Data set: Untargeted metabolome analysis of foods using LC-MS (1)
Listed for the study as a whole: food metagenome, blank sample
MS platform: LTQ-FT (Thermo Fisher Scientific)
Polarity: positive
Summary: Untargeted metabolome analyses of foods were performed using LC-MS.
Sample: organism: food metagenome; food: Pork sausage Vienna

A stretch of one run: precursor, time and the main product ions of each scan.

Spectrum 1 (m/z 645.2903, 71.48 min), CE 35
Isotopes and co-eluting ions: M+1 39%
moz 613.381 | int 9999
moz 626.986 | int 5727
moz 581.412 | int 5380
moz 612.739 | int 3696
moz 416.411 | int 1595
moz 609.355 | int 1525
moz 627.641 | int 1225
moz 549.064 | int 1006
moz 475.164 | int 961
moz 601.554 | int 899
moz 598.849 | int 693
moz 614.277 | int 688
moz 619.783 | int 669
moz 413.096 | int 626
moz 615.198 | int 518
moz 299.312 | int 500
moz 557.408 | int 423
moz 429.467 | int 420
moz 498.145 | int 411
moz 521.149 | int 394
moz 495.347 | int 360
moz 292.982 | int 358

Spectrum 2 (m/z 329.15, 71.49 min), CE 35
moz 297.228 | int 9999
moz 311.065 | int 353
moz 255.228 | int 262

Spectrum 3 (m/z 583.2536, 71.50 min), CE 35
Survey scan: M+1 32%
moz 402.264 | int 9999
moz 565.375 | int 3823
moz 403.392 | int 2363
moz 555.332 | int 2058
moz 304.140 | int 1960
moz 539.401 | int 1706
moz 566.339 | int 1523
moz 568.422 | int 1366
moz 510.374 | int 1158
moz 297.200 | int 1049
moz 521.345 | int 896
moz 280.145 | int 839
moz 511.440 | int 752
moz 343.202 | int 691
moz 404.380 | int 644
moz 547.296 | int 634
moz 567.353 | int 601
moz 366.315 | int 587
moz 374.304 | int 551
moz 509.275 | int 468
moz 342.187 | int 466
moz 384.200 | int 447

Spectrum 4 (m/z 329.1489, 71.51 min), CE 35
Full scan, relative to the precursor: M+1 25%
moz 297.174 | int 9999
moz 255.130 | int 307

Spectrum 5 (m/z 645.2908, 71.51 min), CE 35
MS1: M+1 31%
moz 613.306 | int 9999
moz 627.362 | int 3713
moz 581.372 | int 2588
moz 636.549 | int 1239
moz 601.809 | int 1213
moz 493.793 | int 1091
moz 559.128 | int 1027
moz 488.519 | int 944
moz 560.295 | int 884
moz 448.122 | int 862
moz 494.421 | int 792
moz 462.878 | int 600
moz 447.296 | int 586
moz 416.430 | int 566
moz 525.626 | int 563
moz 531.612 | int 546
moz 496.944 | int 539
moz 408.205 | int 515
moz 474.511 | int 494
moz 599.534 | int 437
moz 595.062 | int 394
moz 630.405 | int 387

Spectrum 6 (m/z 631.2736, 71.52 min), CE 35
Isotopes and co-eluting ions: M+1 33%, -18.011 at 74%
moz 613.309 | int 9999
moz 599.321 | int 8305
moz 581.124 | int 4338
moz 614.440 | int 3523
moz 595.351 | int 3042
moz 480.450 | int 2296
moz 286.139 | int 2119
moz 363.238 | int 1947
moz 377.743 | int 1448
moz 478.233 | int 1373
moz 432.253 | int 1093
moz 570.271 | int 953
moz 238.043 | int 900
moz 471.361 | int 882
moz 385.444 | int 810
moz 517.968 | int 735
moz 287.239 | int 578
moz 306.108 | int 480
moz 616.503 | int 465

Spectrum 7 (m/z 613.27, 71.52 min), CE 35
moz 581.355 | int 9999
moz 267.128 | int 7348
moz 595.406 | int 5288
moz 420.332 | int 3960
moz 347.077 | int 2588
moz 373.181 | int 2588
moz 569.360 | int 2583
moz 594.787 | int 2330
moz 432.424 | int 2231
moz 598.363 | int 1503
moz 329.075 | int 1415
moz 585.368 | int 1367
moz 224.160 | int 1216
moz 326.172 | int 1183
moz 472.322 | int 1162
moz 476.422 | int 1107
moz 416.509 | int 1074
moz 434.106 | int 1006
moz 299.246 | int 993
moz 583.501 | int 879
moz 386.258 | int 871
moz 455.285 | int 809

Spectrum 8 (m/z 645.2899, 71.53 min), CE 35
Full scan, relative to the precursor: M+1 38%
moz 613.270 | int 9999
moz 390.281 | int 3440
moz 627.337 | int 2925
moz 581.498 | int 2729
moz 405.169 | int 1533
moz 416.506 | int 1196
moz 241.098 | int 1050
moz 493.558 | int 550
moz 463.274 | int 527
moz 527.348 | int 481
moz 298.336 | int 415
moz 414.398 | int 332
moz 310.814 | int 202

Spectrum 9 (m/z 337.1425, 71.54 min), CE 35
moz 177.086 | int 9999
moz 165.031 | int 4687
moz 161.036 | int 4594
moz 319.396 | int 2873
moz 307.120 | int 2705
moz 306.151 | int 2497
moz 151.147 | int 1499
moz 199.123 | int 1376
moz 149.030 | int 1230
moz 279.108 | int 1034
moz 322.203 | int 873
moz 130.982 | int 727
moz 301.108 | int 716
moz 215.133 | int 698
moz 295.173 | int 591
moz 189.168 | int 485
moz 277.164 | int 409
moz 274.979 | int 406
moz 318.661 | int 377
moz 184.898 | int 365
moz 267.091 | int 363
moz 309.323 | int 315

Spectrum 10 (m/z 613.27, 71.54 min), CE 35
moz 581.255 | int 9999
moz 267.117 | int 6786
moz 347.192 | int 3908
moz 569.351 | int 3801
moz 594.588 | int 3750
moz 420.295 | int 3701
moz 432.220 | int 2688
moz 595.311 | int 2451
moz 585.429 | int 2223
moz 224.267 | int 1786
moz 583.380 | int 1372
moz 371.047 | int 1232
moz 434.285 | int 1227
moz 359.216 | int 1181
moz 313.287 | int 1120
moz 193.849 | int 1012
moz 284.331 | int 939
moz 327.346 | int 938
moz 476.048 | int 869
moz 551.701 | int 794
moz 571.386 | int 793
moz 413.385 | int 742

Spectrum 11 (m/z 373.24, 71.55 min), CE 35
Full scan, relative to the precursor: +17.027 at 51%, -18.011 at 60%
moz 355.341 | int 9999
moz 327.257 | int 4599
moz 219.168 | int 2195
moz 337.182 | int 1638
moz 249.086 | int 1313
moz 279.230 | int 1233
moz 341.228 | int 1197
moz 346.090 | int 985
moz 281.237 | int 943
moz 345.381 | int 890
moz 331.859 | int 804
moz 326.238 | int 692
moz 250.910 | int 688
moz 344.676 | int 648
moz 167.132 | int 424
moz 288.029 | int 389
moz 271.302 | int 385
moz 329.182 | int 375
moz 172.951 | int 332
moz 364.263 | int 331
moz 122.928 | int 327
moz 320.027 | int 325

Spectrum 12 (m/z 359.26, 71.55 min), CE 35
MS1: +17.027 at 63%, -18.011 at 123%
moz 341.296 | int 9999
moz 251.267 | int 2223
moz 205.042 | int 1111
moz 323.311 | int 874
moz 331.141 | int 760
moz 299.308 | int 744
moz 327.138 | int 665
moz 315.140 | int 491
moz 277.337 | int 413
moz 239.288 | int 318
moz 345.330 | int 318
moz 151.160 | int 278
moz 218.855 | int 250
moz 349.813 | int 217
moz 315.802 | int 215
moz 287.732 | int 214
moz 314.354 | int 211
moz 164.841 | int 208
moz 243.971 | int 202
moz 210.997 | int 202
moz 205.998 | int 202
